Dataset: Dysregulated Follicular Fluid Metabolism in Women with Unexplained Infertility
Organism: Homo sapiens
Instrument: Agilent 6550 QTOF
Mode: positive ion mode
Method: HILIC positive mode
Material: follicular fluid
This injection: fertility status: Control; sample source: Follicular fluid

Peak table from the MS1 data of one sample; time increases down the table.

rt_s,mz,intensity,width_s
275,129.1371,5.8e3,33
275,369.2134,5.8e3,16
275,746.5612,5.5e3,19
275,413.2617,5.3e3,61
275,468.3029,5.2e3,21
275,481.3117,4.7e3,25
275,355.3640,4.5e3,29
275,567.3235,4.2e3,16
275,298.1791,4.2e3,16
275,509.3095,4.1e3,13
275,495.2912,4.0e3,21
275,454.2730,4.0e3,70
275,758.5622,3.9e3,19
275,312.2115,3.7e3,29
275,159.0453,3.7e3,29
275,424.2510,3.7e3,34
275,566.3205,3.6e3,25
275,197.1368,3.5e3,80
275,440.2496,3.5e3,20
275,254.1604,3.3e3,68
275,383.2280,3.0e3,29
275,482.3167,3.0e3,16
275,623.3856,2.7e3,20
275,295.1299,2.6e3,62
275,209.1739,2.5e3,34
275,355.2397,2.3e3,21
275,379.1969,2.2e3,47
275,294.3119,2.2e3,37
275,348.1546,2.1e3,65
275,116.0802,2.1e3,19
275,570.3504,2.1e3,16
275,394.2106,1.9e3,86
275,433.2068,1.9e3,61
275,158.1241,1.9e3,33
275,353.2246,1.7e3,29
275,348.1912,1.7e3,99
280,560.3099,8.4e3,27
280,453.2718,7.8e3,157
280,391.1964,7.5e3,37
280,405.2120,7.4e3,54
280,453.1635,5.4e3,20
280,494.3191,5.3e3,28
280,552.3509,4.5e3,73
280,590.3232,4.4e3,17
280,476.2502,4.0e3,51
280,365.2162,3.9e3,46
280,462.2329,3.7e3,23
280,232.2108,3.5e3,34
280,268.1716,3.5e3,29
280,576.3092,3.5e3,17
280,538.3333,3.2e3,52
280,495.3233,3.0e3,25
280,384.2604,3.0e3,27
280,701.4031,2.9e3,13
280,184.0707,2.7e3,23
280,211.1890,2.5e3,33
280,303.2470,2.3e3,35
280,296.3282,2.2e3,20
280,193.1310,2.1e3,41
280,507.2867,1.9e3,17
280,476.3018,1.6e3,142
283,212.1836,8.1e3,19
283,228.1794,8.1e3,81
283,194.1153,7.8e3,31
283,226.0236,5.2e3,18
283,596.5779,4.9e3,26
283,624.6087,4.8e3,26
283,351.2029,4.3e3,31
283,436.2515,4.3e3,26
283,603.5183,4.3e3,22
283,254.1933,4.0e3,86
283,325.2294,3.8e3,22
283,420.2607,3.7e3,81
283,480.3388,3.6e3,25
283,114.8913,2.9e3,18
283,169.1416,2.8e3,28
283,445.2884,2.2e3,61
283,493.2745,2.2e3,20
287,281.1027,8.3e3,19
287,722.4947,6.5e3,42
287,475.2560,3.4e3,30
287,264.8417,3.0e3,15
287,473.3171,1.8e3,30
287,277.1029,1.3e3,27
291,132.0790,4.4e3,22
291,144.9799,3.8e3,35
291,231.1102,3.3e3,26
291,503.3284,2.8e3,61
291,164.9997,1.6e3,19
291,555.1970,1.1e3,14
291,594.7385,1.0e3,14
294,374.2257,4.9e3,19
294,583.4081,2.7e3,14
294,358.8303,1.5e3,31
294,282.8128,1.3e3,26
298,558.2906,6.7e3,31
298,385.1442,4.6e3,23
298,491.2284,2.3e3,16
298,152.0685,1.4e3,19
298,444.7899,1.0e3,19
302,208.9781,4.8e3,16
302,535.2632,4.3e3,36
302,260.1831,3.7e3,34
302,590.3130,2.7e3,30
302,606.3005,2.2e3,36
302,661.3443,1.5e3,16
302,561.3681,1.3e3,30
302,460.7654,1.3e3,20
306,206.8837,4.3e3,41
306,542.7258,4.1e3,31
306,292.8426,4.0e3,36
306,458.7664,3.2e3,36
306,526.7522,2.6e3,36
306,544.7240,2.4e3,22
306,192.1003,1.8e3,35
306,694.6736,1.8e3,22
306,610.7127,1.7e3,22
306,176.8731,1.6e3,23
306,710.6478,1.5e3,19
306,365.1546,1.5e3,30
306,119.1039,1.4e3,23
306,626.6861,1.3e3,20
306,403.3099,1.3e3,16
306,946.5587,1.3e3,16
306,208.8822,1.1e3,19
310,464.2270,6.3e3,37
310,339.3698,2.4e3,32
310,442.7922,2.3e3,36
310,505.3141,1.8e3,22
310,862.5928,1.4e3,20
310,778.6346,1.4e3,22
310,374.8045,1.4e3,22
313,122.9227,7.6e3,49
313,578.3068,3.9e3,35
313,269.2420,2.0e3,41
313,461.2884,2.0e3,27
318,521.2472,8.9e3,45
318,493.2536,8.5e3,31
318,564.2902,7.8e3,39
318,285.2364,7.2e3,81
318,327.1877,7.0e3,39
318,577.3765,6.3e3,60
318,463.3008,6.0e3,43
318,550.3308,5.8e3,66
318,121.0379,5.8e3,27
318,188.1372,5.8e3,31
318,274.8701,4.7e3,49
318,548.3534,3.6e3,49
318,607.3875,3.1e3,55
318,252.9666,3.0e3,27
318,493.3100,2.8e3,54
318,381.1764,2.7e3,27
318,649.3433,2.6e3,35
318,704.3898,1.9e3,32
323,382.2453,8.4e3,43
323,536.3159,8.1e3,43
323,491.2956,7.7e3,43
323,508.3222,7.5e3,47
323,579.3597,6.5e3,39
323,256.1505,6.3e3,31
323,469.3138,6.2e3,48
323,370.2303,6.0e3,39
323,380.1819,5.2e3,39
323,607.3390,4.6e3,31
323,707.4512,4.0e3,39
323,422.2374,3.9e3,92
323,621.3610,3.8e3,39
323,692.3861,3.7e3,35
323,650.3926,3.5e3,31
323,356.2733,3.4e3,81
323,664.4100,3.3e3,59
323,678.3725,3.3e3,27
323,635.3266,3.3e3,39
323,299.1920,3.3e3,47
323,398.2246,2.7e3,58
323,188.1838,2.6e3,22
323,592.2865,2.5e3,45
323,142.0861,2.5e3,18
323,778.4887,2.3e3,39
323,705.4707,2.1e3,52
323,763.4225,2.0e3,35
323,504.3216,2.0e3,31
328,131.0913,8.3e3,22
328,522.3380,7.7e3,47
328,214.2003,7.2e3,51
328,146.1634,6.7e3,40
328,593.3735,6.1e3,47
328,124.0855,6.0e3,47
328,242.1947,5.3e3,91
328,410.2737,4.4e3,40
328,635.4029,3.8e3,66
328,497.3172,3.5e3,22
328,693.4366,3.4e3,35
328,546.3387,2.9e3,43
328,617.3733,2.8e3,56
328,660.4143,2.4e3,51
328,447.2726,2.3e3,31
328,284.1452,2.2e3,31
328,255.0994,2.2e3,39
328,555.3497,2.0e3,22
